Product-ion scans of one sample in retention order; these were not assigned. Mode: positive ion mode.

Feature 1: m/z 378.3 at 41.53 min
mz	height
378.3	100
376.3	49
277.2	38
376.0	35
277.1	34
281.7	33
302.7	33
322.2	33
49.9	31
340.2	29
141.1	28
156.1	28
159.0	26
236.2	26
376.4	26
177.0	26
100.1	23
264.3	22
250.1	21
376.2	19
378.7	18
376.2	16
360.3	4

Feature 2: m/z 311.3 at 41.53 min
mz	height
311.3	100
148.2	47
311.2	47
309.2	39
95.3	36
198.1	32
311.1	31
309.1	28
294.2	25
149.0	23
282.3	21
293.1	20
311.2	19
148.0	14
182.6	5

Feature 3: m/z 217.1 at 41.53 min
mz	height
217.1	100
215.1	60
197.1	39
217.1	35
177.0	33
217.2	33
189.2	30
151.0	24
128.5	23
84.5	17
215.0	10

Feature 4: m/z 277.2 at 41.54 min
mz	height
277.2	100
236.1	70
277.1	48
212.0	44
60.4	36
262.1	36
275.2	36
124.0	35
207.2	35
220.2	35
277.1	30
134.1	29
256.1	28
275.2	27
82.3	25
48.3	20
102.9	17
134.2	13
123.5	10
123.2	5

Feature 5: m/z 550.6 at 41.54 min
mz	height
550.6	100
548.4	41
547.4	38
146.1	29
548.9	27
551.0	25
284.3	24
547.5	23
530.4	23
284.1	21
333.2	21
297.2	20
550.4	20
525.9	20
481.3	18
509.3	18
547.5	18
550.2	17
421.3	17
270.3	16
536.1	16
419.2	16
550.7	15
239.2	15
550.4	15
550.6	14
265.8	12
298.3	11

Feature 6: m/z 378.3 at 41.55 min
mz	height
331.1	100
172.1	84
378.3	84
104.9	76
334.9	71
337.3	63
282.1	60
361.2	60
376.3	53
221.4	39
220.7	27
49.5	10
140.4	10

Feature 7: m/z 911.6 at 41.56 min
mz	height
911.6	100
294.9	58
227.0	48
437.3	46
553.2	44
909.6	44
191.0	43
266.1	42
841.6	42
855.0	42
844.7	41
908.5	39
177.1	38
613.5	38
753.4	37
251.2	36
527.3	36
341.1	36
417.2	36
909.1	36
442.1	35
554.2	35
864.5	35
907.6	35
697.6	34
752.6	34
828.9	34
641.5	31

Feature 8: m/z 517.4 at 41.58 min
mz	height
517.4	100
515.4	85
514.3	39
427.3	24
482.0	24
515.4	24
416.3	23
515.8	23
366.2	22
199.0	21
459.2	21
503.3	21
172.1	20
476.3	20
515.3	19
311.9	18
81.4	17
257.0	17
501.2	16
289.3	15
381.3	15
285.4	15
383.2	12
452.2	12
513.3	11
330.2	10
515.3	7
405.9	6

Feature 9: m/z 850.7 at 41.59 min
mz	height
850.7	100
808.0	62
784.6	56
847.9	45
184.1	43
715.4	43
779.6	35
147.1	34
597.5	33
850.6	33
745.9	32
690.5	32
95.1	30
847.2	30
846.6	29
850.9	29
568.2	29
601.6	29
816.5	28
233.1	27
645.6	27
847.6	27
190.2	26
517.0	26
715.5	25
722.5	25
779.5	25
779.6	25

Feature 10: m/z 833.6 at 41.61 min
mz	height
833.6	100
184.1	61
653.5	55
651.6	54
147.0	54
774.6	48
346.2	40
218.0	38
222.2	37
190.1	35
652.6	35
191.0	33
830.7	33
108.1	33
831.7	33
658.7	32
143.4	31
664.9	30
833.5	30
498.4	29
790.6	29
173.1	29
651.5	29
464.2	28
650.6	28
810.6	28
325.2	27
655.6	27

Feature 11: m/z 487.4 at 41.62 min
mz	height
487.4	100
485.4	14
327.3	14
399.1	13
293.5	12
177.0	12
420.3	11
300.0	11
454.8	11
258.9	10
487.2	10
485.2	10
141.1	9
319.8	9
439.3	8
446.2	8
484.4	8
477.2	8
445.3	8
473.9	8
272.2	7
256.4	6
484.4	6
485.3	4

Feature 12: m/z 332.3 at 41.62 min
mz	height
332.3	100
330.3	41
287.2	39
279.0	33
161.1	32
235.9	30
65.9	29
197.1	29
263.1	28
267.1	27
292.2	26
241.3	25
327.6	25
240.3	24
277.6	24
215.2	23
239.2	19
332.2	19
330.2	18
330.0	17
175.1	17
250.9	17
269.1	12
200.7	4
269.7	4

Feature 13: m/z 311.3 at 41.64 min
mz	height
311.3	100
309.2	36
309.1	32
308.0	27
311.2	22
177.0	21
286.8	20
309.0	20
140.4	19
165.8	18
188.5	18
225.8	17
311.3	17
80.4	16
249.5	14
53.8	11
153.1	11
145.8	9
311.6	7

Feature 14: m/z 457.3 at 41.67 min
mz	height
457.3	100
455.3	28
435.0	21
455.3	21
317.1	19
360.3	18
361.3	18
454.3	18
325.2	16
213.0	15
420.5	15
345.2	15
346.9	14
229.6	14
325.2	14
455.3	14
216.9	14
270.3	13
387.2	13
436.6	12
304.2	12
388.2	11
415.3	11
210.1	11
455.2	10
455.2	10
105.0	10
441.1	9

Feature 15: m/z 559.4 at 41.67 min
mz	height
559.4	100
559.1	30
406.7	28
557.5	28
149.1	25
406.2	23
557.4	23
502.5	20
360.2	19
559.2	19
133.1	19
450.6	19
559.3	19
381.3	18
556.5	18
549.5	18
559.5	18
282.3	17
556.8	17
556.3	16
559.5	16
331.2	16
470.4	16
557.4	16
211.7	15
493.4	15
526.8	14
423.0	14

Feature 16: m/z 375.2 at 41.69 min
mz	height
375.2	100
375.3	83
373.3	53
200.4	36
283.3	35
104.3	32
375.2	31
117.0	28
119.0	28
373.2	28
119.6	26
372.2	26
363.2	25
288.1	24
189.1	23
289.3	23
307.2	22
259.1	20
86.8	19
349.0	16
81.8	14
332.3	7
220.7	4

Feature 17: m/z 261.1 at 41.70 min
mz	height
261.1	100
247.2	38
199.2	36
221.1	36
189.0	33
245.2	33
259.2	33
69.8	30
181.0	26
151.0	25
243.2	23
245.2	22

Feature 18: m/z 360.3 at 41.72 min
mz	height
360.3	100
159.0	35
360.1	35
317.2	33
360.4	32
151.1	31
95.2	30
159.1	30
159.0	27
129.1	26
137.3	26
192.3	25
87.6	24
297.3	23
210.1	22
358.3	20
358.4	20
358.2	20
227.0	19
340.3	19
185.1	19
267.6	13
360.2	13
139.3	10
139.2	9
139.2	7
164.2	7

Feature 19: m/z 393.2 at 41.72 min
mz	height
325.2	100
391.3	45
354.3	43
237.1	39
393.2	38
162.8	34
264.3	33
322.1	32
189.9	31
208.1	31
340.4	30
184.1	29
326.2	28
393.3	28
149.0	26
326.0	24
390.3	24
338.5	23
393.2	21
151.2	20
391.3	20
193.1	20
167.0	17
370.1	17
391.2	17
313.3	16
330.5	16
326.1	13

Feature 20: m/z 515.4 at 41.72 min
mz	height
515.4	100
512.3	26
425.6	23
515.3	23
379.3	22
512.8	19
380.3	18
78.1	17
141.2	17
255.1	16
311.0	16
257.1	15
364.2	14
299.2	14
405.3	14
472.3	14
227.0	14
283.3	14
362.0	14
513.3	14
513.4	14
355.0	13
513.4	13
474.1	12
243.9	12
377.2	12
515.4	12
496.4	11

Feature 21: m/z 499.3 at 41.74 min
mz	height
499.3	100
80.7	24
138.0	23
91.0	23
496.3	21
127.1	20
467.8	19
496.8	19
159.0	18
294.9	18
497.4	18
338.4	17
365.1	17
478.3	17
497.3	17
131.8	17
226.9	17
497.3	17
499.4	16
160.0	16
213.1	16
253.1	16
499.4	16
227.9	15
316.8	15
379.0	15
499.4	14
108.9	14

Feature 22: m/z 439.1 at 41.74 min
mz	height
437.2	100
142.6	47
437.3	47
325.2	39
439.2	37
155.1	36
353.2	36
141.1	34
371.2	34
219.0	33
439.1	31
99.1	29
375.2	29
375.3	26
94.7	25
391.1	25
375.2	24
439.3	24
163.1	23
355.0	22
211.1	20
437.4	13
159.2	11
375.3	11
84.5	8

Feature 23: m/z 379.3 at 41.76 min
mz	height
379.3	100
276.0	21
361.3	19
377.3	16
331.2	16
377.4	16
265.3	15
376.3	15
374.0	15
125.0	15
337.3	15
248.1	14
309.3	14
311.9	13
337.1	13
362.2	13
345.1	13
184.1	12
377.2	12
294.6	12
313.3	12
379.2	12
163.0	11
73.9	11
376.2	11
376.8	11
173.2	11
66.9	10

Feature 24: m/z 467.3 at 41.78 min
mz	height
467.3	100
467.6	48
465.3	47
301.1	45
464.3	45
172.1	41
402.2	41
451.3	40
261.1	38
401.2	37
409.9	37
130.0	35
201.2	34
309.9	32
465.3	31
252.1	29
405.7	29
255.3	28
287.2	28
399.2	28
275.1	27
464.2	25
245.1	23
401.3	23
464.3	23
467.4	21
357.2	20
362.0	17

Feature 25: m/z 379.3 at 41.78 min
mz	height
379.3	100
122.1	10
63.7	10
379.3	10
313.3	10
320.1	9
156.1	9
377.2	9
166.1	9
100.1	9
376.2	9
264.3	8
374.7	8
343.0	8
116.6	8
135.1	7
148.1	7
376.3	7
263.3	6
301.7	6
279.3	6
316.5	6
275.6	5
270.6	5
46.1	5
379.4	5
199.7	5
362.4	4

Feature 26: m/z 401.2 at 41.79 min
mz	height
401.2	100
399.3	98
399.3	70
399.2	62
401.3	56
130.0	49
304.3	45
314.6	45
398.3	45
382.3	42
318.2	38
400.9	36
301.2	33
303.2	31
401.3	31
354.8	31
239.2	30
382.3	27
243.2	26
227.0	25
358.3	24
244.2	22
380.3	21
401.6	17
244.0	15
394.7	15
399.1	15
401.5	15

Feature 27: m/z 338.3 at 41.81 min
mz	height
338.3	100
321.3	30
137.1	24
303.3	23
322.3	18
338.2	18
118.2	17
240.2	15
125.1	14
304.3	14
73.5	14
71.1	13
111.1	13
73.5	13
87.1	13
179.2	13
107.1	13
256.3	13
180.7	12
97.1	12
182.5	11
100.1	11
109.1	11
171.2	11
212.2	11
338.4	11
123.1	11
125.1	11

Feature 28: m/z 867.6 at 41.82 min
mz	height
867.6	100
184.1	54
867.7	39
796.5	37
865.7	36
166.1	29
797.5	27
865.6	27
142.9	26
159.0	25
519.4	25
864.7	25
214.1	24
651.3	23
822.8	23
528.5	21
664.4	21
401.2	21
691.2	20
770.9	20
226.9	19
379.3	19
867.4	19
402.2	19
733.1	19
517.3	18
863.6	18
864.5	18

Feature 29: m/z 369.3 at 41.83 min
mz	height
369.3	100
175.2	19
266.3	17
327.3	17
369.4	16
161.1	15
366.7	15
205.2	14
307.5	14
131.0	14
193.9	14
367.1	14
367.2	14
350.2	13
367.2	13
143.1	13
369.4	13
207.6	12
113.2	12
369.1	12
369.2	12
323.2	11
128.3	11
327.5	10
367.3	10
324.3	10
144.0	8
369.6	7

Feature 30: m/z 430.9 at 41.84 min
mz	height
227.0	100
429.3	79
431.2	45
152.3	32
77.5	31
165.1	29
360.4	29
428.3	27
159.0	27
151.8	26
428.4	25
429.2	24
71.4	22
426.0	22
295.0	22
187.3	21
362.9	19
431.3	19
65.4	19
405.3	17
311.3	17
389.2	17
200.6	16
388.2	14
47.5	14
184.0	14
361.3	14
235.1	13

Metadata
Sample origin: Mus musculus
Acquired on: maXis
Study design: Mass spectrometry of mouse samples from a maternal immune stimulation model of autism. Samples cover feces, intestine, cecum, brain and serum, plus plant feed and control runs.
Material: intestine
Data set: Autism MIA mouse model 20140808
